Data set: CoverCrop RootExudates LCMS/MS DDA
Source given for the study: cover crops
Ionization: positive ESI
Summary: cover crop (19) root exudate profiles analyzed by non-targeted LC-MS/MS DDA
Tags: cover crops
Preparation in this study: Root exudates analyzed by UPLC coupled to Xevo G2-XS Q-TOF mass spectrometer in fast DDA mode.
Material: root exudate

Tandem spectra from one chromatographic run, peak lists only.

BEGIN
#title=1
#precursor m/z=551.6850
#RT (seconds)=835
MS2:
97.103 (64)
297.264 (68)
409.769 (89)
423.271 (86)
456.252 (71)
463.156 (75)
477.394 (64)
525.359 (100)
END

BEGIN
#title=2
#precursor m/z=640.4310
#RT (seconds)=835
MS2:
286.137 (61)
386.199 (61)
393.804 (61)
496.456 (64)
528.972 (100)
568.625 (64)
571.349 (55)
614.360 (55)
END

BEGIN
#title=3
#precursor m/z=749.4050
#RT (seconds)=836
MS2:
109.099 (3)
133.078 (3)
183.064 (3)
249.166 (3)
283.172 (4)
418.373 (4)
460.145 (4)
567.844 (7)
704.466 (4)
749.415 (100)
END

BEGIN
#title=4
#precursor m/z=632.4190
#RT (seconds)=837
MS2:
157.103 (74)
177.131 (94)
214.132 (86)
251.103 (77)
291.216 (60)
353.225 (100)
380.249 (86)
438.278 (77)
488.403 (77)
621.408 (94)
END

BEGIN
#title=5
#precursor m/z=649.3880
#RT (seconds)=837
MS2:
308.200 (71)
363.186 (49)
381.355 (71)
521.428 (32)
538.304 (34)
551.523 (82)
587.546 (36)
593.330 (69)
607.385 (32)
649.395 (100)
END

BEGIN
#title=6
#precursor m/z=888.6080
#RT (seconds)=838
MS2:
263.241 (4)
289.218 (6)
433.350 (5)
498.765 (9)
718.893 (5)
730.541 (5)
746.834 (5)
843.592 (6)
845.481 (8)
888.607 (100)
END

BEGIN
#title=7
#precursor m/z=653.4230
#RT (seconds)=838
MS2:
260.091 (12)
316.221 (8)
431.351 (8)
433.223 (13)
563.328 (19)
601.505 (27)
653.427 (100)
END

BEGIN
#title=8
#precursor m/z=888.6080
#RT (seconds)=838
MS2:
276.940 (3)
429.096 (3)
769.549 (4)
807.938 (4)
827.717 (3)
861.273 (3)
872.208 (4)
888.607 (100)
END

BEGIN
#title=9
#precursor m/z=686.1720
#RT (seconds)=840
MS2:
281.065 (17)
320.239 (10)
355.072 (100)
355.086 (36)
356.075 (52)
371.102 (14)
371.117 (55)
372.112 (8)
423.069 (8)
663.434 (7)
END

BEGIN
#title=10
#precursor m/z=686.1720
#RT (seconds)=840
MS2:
219.922 (15)
223.063 (12)
266.997 (16)
281.045 (26)
281.057 (12)
297.086 (22)
355.070 (100)
356.079 (29)
371.099 (46)
371.114 (23)
END

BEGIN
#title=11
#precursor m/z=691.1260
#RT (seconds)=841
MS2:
173.094 (37)
331.694 (41)
349.263 (41)
358.075 (45)
359.070 (43)
360.081 (100)
368.063 (43)
489.308 (39)
515.431 (43)
677.533 (53)
END

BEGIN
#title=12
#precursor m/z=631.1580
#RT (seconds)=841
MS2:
55.055 (35)
193.130 (65)
350.218 (40)
465.786 (100)
516.859 (47)
554.381 (42)
563.310 (42)
583.395 (37)
586.544 (51)
603.456 (37)
END

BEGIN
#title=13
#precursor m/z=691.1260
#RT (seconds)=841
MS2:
255.232 (87)
285.241 (100)
357.065 (44)
358.068 (50)
408.218 (50)
414.309 (52)
466.296 (52)
506.332 (50)
511.327 (44)
670.916 (50)
END

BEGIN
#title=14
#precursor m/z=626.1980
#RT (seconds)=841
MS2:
223.057 (13)
223.063 (34)
281.061 (27)
283.259 (17)
296.933 (12)
297.087 (24)
355.074 (100)
356.073 (62)
371.102 (32)
372.113 (17)
END

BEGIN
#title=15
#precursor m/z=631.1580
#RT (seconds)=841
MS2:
279.089 (28)
309.184 (31)
418.983 (100)
547.454 (37)
550.945 (40)
595.424 (31)
619.627 (29)
628.036 (28)
END

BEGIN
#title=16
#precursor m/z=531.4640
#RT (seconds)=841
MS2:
73.028 (89)
107.065 (64)
129.055 (89)
181.129 (68)
269.188 (64)
287.275 (79)
342.220 (64)
404.890 (68)
425.518 (93)
474.797 (100)
END

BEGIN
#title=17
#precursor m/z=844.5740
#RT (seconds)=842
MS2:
369.230 (5)
569.859 (7)
622.613 (10)
699.500 (5)
714.437 (14)
762.990 (6)
799.471 (5)
816.568 (6)
827.641 (10)
844.562 (100)
END

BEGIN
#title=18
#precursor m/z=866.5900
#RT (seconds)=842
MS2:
368.140 (4)
418.816 (6)
514.969 (5)
826.973 (4)
826.993 (8)
834.400 (4)
866.587 (100)
END

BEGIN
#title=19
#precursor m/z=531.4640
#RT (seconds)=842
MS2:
74.100 (79)
156.101 (55)
177.121 (91)
253.131 (73)
260.297 (73)
304.205 (100)
347.134 (64)
403.266 (61)
417.722 (88)
447.374 (64)
END

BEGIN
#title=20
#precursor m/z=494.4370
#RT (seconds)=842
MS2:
95.091 (11)
101.058 (5)
124.083 (5)
128.070 (11)
182.152 (6)
182.163 (15)
206.137 (5)
210.150 (100)
335.105 (5)
END

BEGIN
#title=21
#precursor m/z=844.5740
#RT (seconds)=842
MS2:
411.298 (3)
602.705 (5)
611.870 (4)
623.038 (5)
635.251 (5)
643.458 (4)
719.506 (4)
844.574 (100)
END

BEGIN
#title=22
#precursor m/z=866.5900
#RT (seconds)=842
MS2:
197.119 (8)
342.306 (5)
347.301 (6)
492.398 (7)
776.978 (4)
850.700 (4)
866.600 (100)
END

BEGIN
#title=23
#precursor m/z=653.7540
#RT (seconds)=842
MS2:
74.098 (12)
233.179 (15)
283.261 (11)
461.949 (14)
541.415 (17)
561.354 (11)
568.948 (19)
573.246 (13)
636.596 (25)
653.748 (100)
END

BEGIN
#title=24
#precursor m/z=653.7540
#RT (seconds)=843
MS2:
284.268 (36)
300.153 (30)
303.195 (29)
323.310 (100)
370.369 (29)
440.227 (50)
535.385 (27)
572.959 (44)
607.381 (36)
636.594 (29)
END

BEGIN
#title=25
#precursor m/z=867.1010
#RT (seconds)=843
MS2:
217.105 (4)
232.144 (4)
411.173 (9)
561.538 (5)
713.143 (4)
808.622 (4)
822.539 (5)
826.969 (5)
831.526 (6)
867.094 (100)
END

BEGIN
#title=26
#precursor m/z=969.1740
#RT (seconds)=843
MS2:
242.119 (4)
465.335 (3)
486.817 (5)
653.773 (4)
779.370 (4)
850.506 (3)
889.167 (3)
906.711 (4)
969.169 (100)
END

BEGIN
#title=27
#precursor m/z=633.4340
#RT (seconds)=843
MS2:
357.321 (68)
391.251 (30)
409.304 (42)
471.384 (27)
570.496 (29)
577.346 (30)
587.471 (33)
616.578 (32)
622.461 (29)
633.425 (100)
END

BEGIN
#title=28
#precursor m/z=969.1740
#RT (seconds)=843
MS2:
369.382 (4)
599.267 (4)
661.445 (18)
866.343 (6)
952.016 (9)
952.784 (5)
969.165 (100)
END

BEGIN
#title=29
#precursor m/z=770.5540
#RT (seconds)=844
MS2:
169.210 (11)
231.151 (6)
311.294 (12)
312.302 (8)
340.326 (6)
391.315 (9)
469.334 (10)
497.352 (16)
684.172 (18)
770.553 (100)
END

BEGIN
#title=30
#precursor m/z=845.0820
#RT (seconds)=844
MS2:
107.087 (3)
221.081 (2)
295.100 (2)
295.118 (2)
295.212 (2)
379.351 (3)
656.938 (2)
775.600 (3)
816.064 (2)
845.088 (100)
END

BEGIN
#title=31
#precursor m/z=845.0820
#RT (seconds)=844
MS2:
221.081 (6)
280.194 (3)
292.169 (2)
458.981 (2)
578.990 (2)
765.517 (2)
771.609 (3)
801.593 (2)
821.010 (4)
845.075 (100)
END

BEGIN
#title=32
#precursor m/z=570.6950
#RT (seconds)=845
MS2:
89.058 (37)
124.123 (29)
133.090 (100)
177.119 (33)
302.253 (39)
310.204 (29)
402.947 (38)
447.152 (30)
479.487 (91)
491.117 (42)
END

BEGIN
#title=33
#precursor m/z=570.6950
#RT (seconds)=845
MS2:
101.100 (70)
133.091 (99)
178.112 (48)
234.149 (32)
309.330 (43)
371.232 (100)
380.221 (33)
488.944 (43)
526.436 (31)
570.691 (100)
END

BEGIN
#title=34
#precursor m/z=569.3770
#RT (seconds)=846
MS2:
89.058 (59)
99.076 (43)
157.102 (57)
299.163 (100)
360.215 (39)
371.248 (54)
409.768 (48)
436.127 (36)
447.288 (39)
504.320 (64)
END

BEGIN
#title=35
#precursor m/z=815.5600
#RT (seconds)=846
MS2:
207.034 (5)
227.070 (6)
612.189 (8)
692.949 (5)
713.097 (8)
724.491 (5)
725.594 (7)
815.558 (100)
END

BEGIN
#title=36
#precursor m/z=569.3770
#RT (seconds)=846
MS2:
133.085 (91)
177.111 (47)
233.178 (29)
339.172 (24)
371.218 (71)
371.247 (100)
372.249 (40)
438.286 (47)
525.849 (36)
530.877 (27)
END

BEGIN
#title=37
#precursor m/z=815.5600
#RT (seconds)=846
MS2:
107.065 (5)
231.038 (6)
357.068 (5)
415.324 (10)
473.428 (7)
506.338 (5)
695.498 (9)
728.290 (5)
766.007 (5)
815.560 (100)
END

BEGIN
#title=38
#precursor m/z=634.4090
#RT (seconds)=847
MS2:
208.206 (81)
391.251 (81)
443.284 (81)
465.250 (69)
494.468 (100)
607.347 (96)
END

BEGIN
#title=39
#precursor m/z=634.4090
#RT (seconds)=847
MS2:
279.190 (32)
292.151 (31)
386.092 (28)
499.384 (100)
565.234 (55)
566.236 (40)
606.354 (28)
END

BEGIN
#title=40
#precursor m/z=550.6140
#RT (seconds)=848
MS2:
266.158 (60)
283.170 (73)
439.207 (100)
505.393 (80)
END

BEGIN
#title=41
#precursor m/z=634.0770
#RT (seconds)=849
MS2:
139.097 (11)
157.119 (8)
251.128 (6)
319.302 (11)
378.242 (7)
444.150 (6)
465.811 (7)
576.403 (5)
593.395 (5)
634.083 (100)
END

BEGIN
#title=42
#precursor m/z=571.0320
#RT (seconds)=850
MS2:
89.061 (61)
133.090 (82)
133.925 (64)
134.084 (61)
207.145 (64)
279.094 (58)
372.229 (64)
415.254 (100)
418.302 (76)
488.934 (73)
END

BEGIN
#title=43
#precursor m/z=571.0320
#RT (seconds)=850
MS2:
89.063 (100)
133.089 (96)
213.127 (47)
221.151 (73)
271.273 (38)
289.906 (51)
295.180 (51)
305.998 (38)
371.223 (38)
462.226 (38)
END

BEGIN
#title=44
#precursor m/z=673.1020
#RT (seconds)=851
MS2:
133.082 (22)
239.162 (21)
284.186 (31)
496.287 (21)
506.126 (100)
584.340 (24)
626.409 (27)
END

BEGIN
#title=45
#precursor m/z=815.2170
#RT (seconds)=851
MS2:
221.074 (12)
281.050 (40)
355.074 (100)
416.048 (10)
429.087 (14)
430.090 (8)
675.824 (9)
694.990 (8)
779.539 (8)
797.703 (8)
END

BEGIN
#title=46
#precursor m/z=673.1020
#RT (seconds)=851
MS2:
133.092 (100)
170.997 (30)
306.069 (30)
339.219 (36)
361.213 (31)
431.244 (30)
444.313 (34)
459.276 (30)
END

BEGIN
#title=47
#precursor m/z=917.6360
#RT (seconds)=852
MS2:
331.258 (11)
387.248 (10)
642.546 (9)
770.544 (9)
832.510 (14)
860.212 (12)
876.980 (19)
882.621 (16)
883.273 (14)
917.625 (100)
END

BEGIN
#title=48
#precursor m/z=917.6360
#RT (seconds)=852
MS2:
224.233 (5)
247.062 (4)
435.085 (4)
605.548 (4)
660.793 (4)
792.375 (4)
855.816 (4)
860.239 (5)
917.628 (100)
END

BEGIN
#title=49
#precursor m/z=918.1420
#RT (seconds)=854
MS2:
284.269 (96)
402.046 (79)
440.357 (79)
518.667 (75)
680.460 (83)
775.589 (83)
836.608 (88)
855.780 (100)
882.651 (75)
END

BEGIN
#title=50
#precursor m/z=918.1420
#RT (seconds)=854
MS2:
279.094 (61)
513.428 (73)
792.007 (100)
807.966 (55)
859.212 (55)
END

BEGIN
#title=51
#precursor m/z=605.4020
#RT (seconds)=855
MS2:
267.092 (42)
291.199 (100)
293.201 (40)
401.147 (44)
431.910 (58)
559.373 (51)
END

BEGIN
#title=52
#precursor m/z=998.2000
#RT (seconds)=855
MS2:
99.081 (31)
111.080 (36)
689.965 (100)
714.884 (30)
777.237 (91)
872.732 (28)
873.259 (38)
916.912 (32)
968.278 (32)
969.149 (27)
END

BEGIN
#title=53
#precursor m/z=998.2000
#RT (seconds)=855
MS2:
255.215 (4)
484.006 (4)
872.995 (6)
998.185 (100)
END

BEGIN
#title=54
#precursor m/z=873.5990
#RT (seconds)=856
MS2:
430.083 (4)
437.184 (4)
620.063 (5)
698.619 (4)
811.580 (4)
863.483 (10)
873.607 (100)
END

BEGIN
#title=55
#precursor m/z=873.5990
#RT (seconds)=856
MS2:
197.115 (6)
506.497 (6)
771.480 (7)
781.769 (7)
811.576 (10)
833.980 (8)
840.564 (7)
856.842 (10)
873.599 (100)
END

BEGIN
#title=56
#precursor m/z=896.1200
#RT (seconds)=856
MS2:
101.063 (6)
431.088 (4)
595.790 (6)
654.427 (9)
666.630 (4)
727.494 (6)
730.975 (6)
896.119 (100)
END

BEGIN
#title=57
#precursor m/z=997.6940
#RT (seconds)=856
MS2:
314.176 (11)
734.524 (12)
735.644 (16)
776.398 (11)
997.707 (100)
END

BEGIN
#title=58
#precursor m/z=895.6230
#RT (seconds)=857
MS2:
413.265 (5)
491.683 (6)
520.380 (6)
618.580 (10)
763.546 (6)
845.066 (5)
846.072 (4)
849.008 (5)
852.595 (5)
895.620 (100)
END

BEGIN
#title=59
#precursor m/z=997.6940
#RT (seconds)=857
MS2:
494.188 (12)
532.345 (11)
554.859 (13)
562.361 (13)
619.418 (20)
737.149 (15)
788.580 (13)
863.746 (16)
916.756 (14)
997.703 (100)
END

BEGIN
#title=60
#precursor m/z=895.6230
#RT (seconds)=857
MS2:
233.182 (6)
353.234 (8)
428.348 (6)
431.342 (8)
604.753 (26)
619.772 (12)
641.835 (19)
777.002 (6)
813.951 (12)
895.628 (100)
END

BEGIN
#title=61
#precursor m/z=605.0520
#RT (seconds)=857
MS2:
85.107 (77)
158.095 (47)
225.083 (100)
259.100 (88)
313.010 (45)
517.357 (49)
522.970 (67)
558.420 (35)
END

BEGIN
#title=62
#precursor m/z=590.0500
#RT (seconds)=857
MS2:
151.092 (14)
179.186 (19)
208.134 (10)
368.274 (11)
371.170 (16)
516.258 (9)
571.038 (10)
573.424 (19)
585.707 (20)
590.051 (100)
END

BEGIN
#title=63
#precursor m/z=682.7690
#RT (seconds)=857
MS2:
155.108 (17)
221.080 (11)
221.090 (10)
308.171 (10)
341.004 (9)
370.233 (11)
429.092 (11)
473.322 (14)
650.551 (9)
682.773 (100)
END

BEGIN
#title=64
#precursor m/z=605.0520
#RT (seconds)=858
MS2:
83.088 (24)
130.048 (20)
185.140 (36)
231.005 (24)
263.210 (25)
459.253 (31)
461.296 (21)
564.972 (20)
603.167 (31)
605.054 (100)
END

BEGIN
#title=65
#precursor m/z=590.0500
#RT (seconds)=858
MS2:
219.207 (7)
349.213 (8)
470.382 (8)
508.300 (9)
516.282 (13)
516.304 (8)
522.489 (7)
531.367 (12)
556.603 (15)
590.054 (100)
END

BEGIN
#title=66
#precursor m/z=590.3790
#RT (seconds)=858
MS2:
151.149 (100)
344.145 (80)
387.326 (100)
449.332 (92)
END

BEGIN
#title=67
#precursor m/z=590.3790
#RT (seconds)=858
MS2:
103.980 (37)
229.053 (67)
310.314 (37)
389.170 (51)
407.199 (100)
563.479 (37)
564.078 (51)
574.136 (37)
END

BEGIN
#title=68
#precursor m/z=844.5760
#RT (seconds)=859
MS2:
295.092 (5)
327.279 (7)
423.288 (7)
568.404 (5)
688.486 (4)
781.576 (7)
799.601 (5)
817.468 (5)
827.818 (4)
844.578 (100)
END

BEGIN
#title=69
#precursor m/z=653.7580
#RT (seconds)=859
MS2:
312.767 (97)
398.297 (65)
497.292 (100)
535.325 (58)
559.361 (68)
609.404 (94)
END

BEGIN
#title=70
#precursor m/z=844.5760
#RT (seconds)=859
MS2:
123.108 (53)
216.926 (53)
547.360 (55)
565.376 (58)
692.716 (100)
783.179 (50)
803.475 (47)
826.786 (47)
828.344 (71)
END

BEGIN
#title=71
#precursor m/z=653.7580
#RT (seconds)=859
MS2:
136.062 (10)
270.202 (7)
462.468 (9)
562.353 (6)
608.387 (8)
609.396 (13)
635.573 (7)
653.768 (100)
END

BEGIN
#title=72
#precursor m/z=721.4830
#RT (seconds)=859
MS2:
93.072 (10)
263.253 (16)
299.107 (14)
341.344 (14)
438.716 (27)
564.352 (10)
613.338 (10)
675.520 (12)
680.958 (49)
721.472 (100)
END

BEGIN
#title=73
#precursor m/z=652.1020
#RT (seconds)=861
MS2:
283.270 (45)
351.226 (51)
445.277 (34)
463.051 (64)
495.267 (63)
533.352 (64)
551.325 (52)
552.350 (33)
573.964 (44)
607.403 (100)
END

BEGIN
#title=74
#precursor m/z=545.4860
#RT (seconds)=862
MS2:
193.010 (74)
193.020 (100)
241.001 (67)
305.141 (93)
359.231 (67)
377.206 (67)
414.935 (67)
421.147 (70)
500.267 (74)
END

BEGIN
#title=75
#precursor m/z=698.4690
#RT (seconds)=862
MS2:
277.132 (6)
281.194 (4)
374.729 (5)
410.347 (4)
550.391 (4)
662.508 (10)
698.474 (100)
END

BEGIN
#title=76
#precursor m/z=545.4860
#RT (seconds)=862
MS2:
176.117 (7)
260.128 (8)
327.827 (6)
404.144 (8)
454.274 (5)
455.321 (7)
501.265 (6)
517.309 (6)
545.493 (100)
END

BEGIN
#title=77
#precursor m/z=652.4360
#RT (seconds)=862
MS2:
175.040 (79)
186.120 (42)
303.209 (48)
460.785 (60)
526.998 (71)
551.330 (100)
552.313 (44)
552.343 (48)
571.328 (83)
607.388 (44)
END

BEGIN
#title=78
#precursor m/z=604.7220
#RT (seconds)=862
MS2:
277.168 (67)
460.392 (70)
547.593 (100)
550.324 (73)
END

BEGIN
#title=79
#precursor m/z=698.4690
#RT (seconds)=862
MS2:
215.200 (100)
300.695 (29)
311.300 (33)
383.223 (39)
415.986 (29)
523.455 (74)
580.849 (29)
596.398 (60)
658.422 (36)
681.711 (57)
END

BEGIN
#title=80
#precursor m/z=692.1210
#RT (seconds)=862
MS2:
199.091 (5)
325.284 (4)
462.963 (6)
483.307 (7)
522.257 (5)
567.821 (5)
571.306 (6)
607.459 (5)
692.128 (100)
END

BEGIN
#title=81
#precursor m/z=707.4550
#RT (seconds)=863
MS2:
119.091 (38)
227.074 (38)
424.361 (35)
551.355 (85)
587.417 (40)
607.403 (100)
663.422 (35)
663.444 (56)
663.479 (76)
673.789 (37)
END

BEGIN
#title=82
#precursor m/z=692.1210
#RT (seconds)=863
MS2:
158.103 (63)
218.150 (66)
233.174 (57)
260.120 (57)
277.062 (63)
349.235 (100)
523.935 (94)
540.418 (60)
561.405 (94)
656.492 (54)
END

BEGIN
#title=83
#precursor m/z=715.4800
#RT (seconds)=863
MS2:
157.099 (57)
233.152 (45)
239.150 (45)
352.712 (57)
374.236 (50)
381.238 (45)
425.271 (64)
431.415 (48)
620.847 (55)
715.482 (100)
END

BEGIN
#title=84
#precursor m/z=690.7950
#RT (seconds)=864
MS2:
149.032 (38)
173.115 (28)
247.162 (100)
283.050 (37)
342.067 (60)
447.305 (29)
468.207 (37)
505.311 (40)
563.384 (29)
668.094 (38)
END

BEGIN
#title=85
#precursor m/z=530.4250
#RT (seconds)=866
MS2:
74.096 (56)
118.077 (68)
144.065 (68)
204.156 (61)
277.174 (66)
289.097 (49)
361.142 (44)
459.421 (100)
470.123 (44)
END

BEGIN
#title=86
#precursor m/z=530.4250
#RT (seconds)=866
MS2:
126.976 (34)
163.008 (31)
164.028 (38)
179.187 (33)
207.133 (30)
235.057 (66)
397.208 (55)
471.203 (34)
472.304 (89)
503.295 (100)
END

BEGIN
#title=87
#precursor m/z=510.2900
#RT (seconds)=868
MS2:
132.080 (55)
136.040 (79)
149.033 (39)
210.146 (50)
228.230 (25)
248.166 (100)
266.116 (31)
359.210 (34)
382.146 (45)
510.296 (94)
END

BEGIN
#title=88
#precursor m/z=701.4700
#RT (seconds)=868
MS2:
213.907 (70)
335.128 (70)
468.811 (67)
493.294 (70)
576.991 (81)
660.460 (89)
674.478 (100)
END

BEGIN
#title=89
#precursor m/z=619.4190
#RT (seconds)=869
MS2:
175.146 (12)
204.024 (15)
283.250 (13)
341.270 (8)
382.270 (14)
529.368 (8)
559.476 (10)
571.116 (9)
607.727 (9)
619.426 (100)
END

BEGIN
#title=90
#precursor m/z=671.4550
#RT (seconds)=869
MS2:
169.043 (38)
175.129 (27)
231.199 (28)
401.744 (28)
438.286 (65)
607.361 (32)
613.917 (33)
626.422 (30)
630.371 (32)
671.461 (100)
END

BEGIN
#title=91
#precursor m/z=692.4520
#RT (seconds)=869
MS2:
158.019 (73)
183.066 (73)
382.298 (100)
531.441 (55)
546.951 (58)
575.522 (91)
606.223 (55)
625.907 (58)
686.947 (76)
END

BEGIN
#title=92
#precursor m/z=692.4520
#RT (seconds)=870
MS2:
59.052 (58)
176.074 (90)
383.184 (87)
385.181 (100)
416.910 (87)
435.116 (58)
602.310 (58)
620.989 (94)
650.774 (68)
660.297 (68)
END

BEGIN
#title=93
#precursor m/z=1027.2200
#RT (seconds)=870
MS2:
495.244 (52)
553.410 (45)
741.142 (52)
804.941 (45)
826.813 (45)
925.377 (50)
944.866 (55)
982.198 (45)
1024.084 (45)
1027.231 (100)
END

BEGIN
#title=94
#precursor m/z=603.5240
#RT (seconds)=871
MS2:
99.044 (35)
238.191 (100)
417.336 (42)
437.223 (40)
575.387 (44)
END

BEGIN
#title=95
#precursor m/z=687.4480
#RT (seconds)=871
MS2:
133.086 (73)
175.139 (100)
350.947 (59)
351.186 (53)
413.269 (51)
520.223 (59)
524.496 (45)
531.828 (35)
641.393 (47)
660.399 (76)
END

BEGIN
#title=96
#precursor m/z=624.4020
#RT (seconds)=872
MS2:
371.162 (100)
396.322 (60)
427.378 (73)
429.235 (77)
511.690 (90)
584.921 (97)
609.388 (83)
END

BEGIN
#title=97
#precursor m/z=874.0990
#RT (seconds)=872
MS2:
101.063 (4)
155.085 (6)
572.477 (4)
648.037 (6)
693.500 (6)
698.798 (7)
707.443 (4)
737.436 (5)
815.506 (5)
874.109 (100)
END

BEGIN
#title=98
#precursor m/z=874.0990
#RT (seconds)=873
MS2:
363.114 (4)
477.828 (3)
533.373 (4)
607.370 (3)
798.349 (3)
802.036 (7)
829.708 (7)
847.619 (3)
857.635 (8)
874.100 (100)
END

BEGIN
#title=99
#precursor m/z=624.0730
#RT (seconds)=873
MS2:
311.298 (25)
372.167 (17)
445.095 (32)
493.292 (16)
513.611 (19)
569.311 (29)
624.073 (100)
END

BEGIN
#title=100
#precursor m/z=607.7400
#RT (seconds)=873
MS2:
380.238 (100)
390.264 (52)
423.711 (39)
439.179 (52)
519.189 (39)
561.368 (50)
604.413 (39)
END

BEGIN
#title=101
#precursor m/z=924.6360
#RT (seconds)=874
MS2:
371.104 (6)
373.100 (6)
429.096 (5)
444.835 (6)
703.205 (5)
840.463 (7)
907.355 (5)
924.636 (100)
END

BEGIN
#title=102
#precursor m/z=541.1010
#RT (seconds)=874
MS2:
126.975 (38)
133.087 (38)
178.107 (46)
205.085 (46)
298.172 (44)
328.204 (40)
357.165 (100)
424.242 (40)
495.304 (58)
535.351 (50)
END

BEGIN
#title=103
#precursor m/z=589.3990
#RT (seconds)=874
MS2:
133.080 (35)
456.264 (33)
527.490 (100)
549.465 (39)
557.346 (44)
END

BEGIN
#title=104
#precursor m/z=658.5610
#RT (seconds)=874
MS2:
145.070 (51)
155.086 (32)
177.120 (84)
272.990 (32)
376.307 (33)
376.321 (35)
490.247 (49)
573.346 (54)
623.535 (100)
630.543 (47)
END

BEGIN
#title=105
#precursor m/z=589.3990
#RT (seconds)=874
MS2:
133.068 (86)
165.087 (66)
481.089 (72)
489.159 (86)
514.414 (100)
END

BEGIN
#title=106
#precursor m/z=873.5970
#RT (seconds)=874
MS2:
311.182 (9)
615.595 (7)
648.722 (8)
678.445 (11)
788.978 (22)
873.590 (100)
END

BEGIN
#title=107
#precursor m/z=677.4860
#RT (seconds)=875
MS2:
255.220 (23)
255.236 (24)
390.212 (23)
436.497 (62)
449.292 (27)
483.308 (100)
523.486 (44)
579.023 (46)
594.957 (26)
END

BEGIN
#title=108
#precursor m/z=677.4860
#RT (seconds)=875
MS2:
117.095 (68)
124.082 (68)
149.059 (84)
273.135 (65)
451.195 (84)
545.453 (65)
553.187 (68)
599.392 (71)
619.441 (97)
620.334 (100)
END

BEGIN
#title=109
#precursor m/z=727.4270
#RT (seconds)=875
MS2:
262.172 (34)
276.198 (100)
356.071 (35)
374.281 (31)
374.306 (34)
433.396 (44)
665.328 (32)
685.430 (45)
686.437 (39)
727.438 (37)
END

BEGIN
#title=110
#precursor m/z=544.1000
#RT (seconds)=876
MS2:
158.944 (43)
161.059 (45)
273.108 (43)
328.842 (61)
341.232 (45)
374.910 (100)
385.175 (38)
429.961 (32)
443.320 (36)
519.286 (43)
END

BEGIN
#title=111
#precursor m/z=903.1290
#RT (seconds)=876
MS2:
282.785 (2)
323.189 (2)
397.156 (2)
546.956 (2)
562.586 (3)
569.712 (3)
655.942 (2)
681.784 (2)
756.963 (2)
903.119 (100)
END

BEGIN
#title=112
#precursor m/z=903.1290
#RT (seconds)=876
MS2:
807.630 (3)
903.139 (100)
END

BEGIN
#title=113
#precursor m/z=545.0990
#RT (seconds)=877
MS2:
121.061 (64)
127.071 (89)
223.089 (64)
291.021 (89)
413.188 (75)
430.075 (71)
503.116 (100)
END

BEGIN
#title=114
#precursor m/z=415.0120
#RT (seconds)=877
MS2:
73.045 (6)
116.100 (6)
169.043 (6)
311.300 (5)
313.091 (5)
326.968 (100)
326.989 (14)
327.966 (33)
369.150 (6)
END

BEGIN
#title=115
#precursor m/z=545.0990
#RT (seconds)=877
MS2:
100.111 (100)
189.091 (87)
335.936 (73)
472.416 (63)
527.256 (80)
END

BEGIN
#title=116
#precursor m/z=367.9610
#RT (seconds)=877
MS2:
170.999 (2)
236.128 (1)
285.906 (1)
320.778 (1)
322.171 (1)
326.940 (1)
326.967 (100)
326.997 (3)
327.951 (1)
327.973 (22)
END

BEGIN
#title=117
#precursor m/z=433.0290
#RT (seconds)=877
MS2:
73.046 (15)
326.961 (66)
326.975 (100)
327.971 (27)
328.972 (15)
343.012 (15)
393.299 (17)
415.025 (17)
415.040 (55)
416.033 (18)
END

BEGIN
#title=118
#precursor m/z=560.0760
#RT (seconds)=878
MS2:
161.014 (74)
286.075 (100)
317.028 (94)
379.092 (63)
390.209 (63)
419.282 (91)
519.354 (57)
END
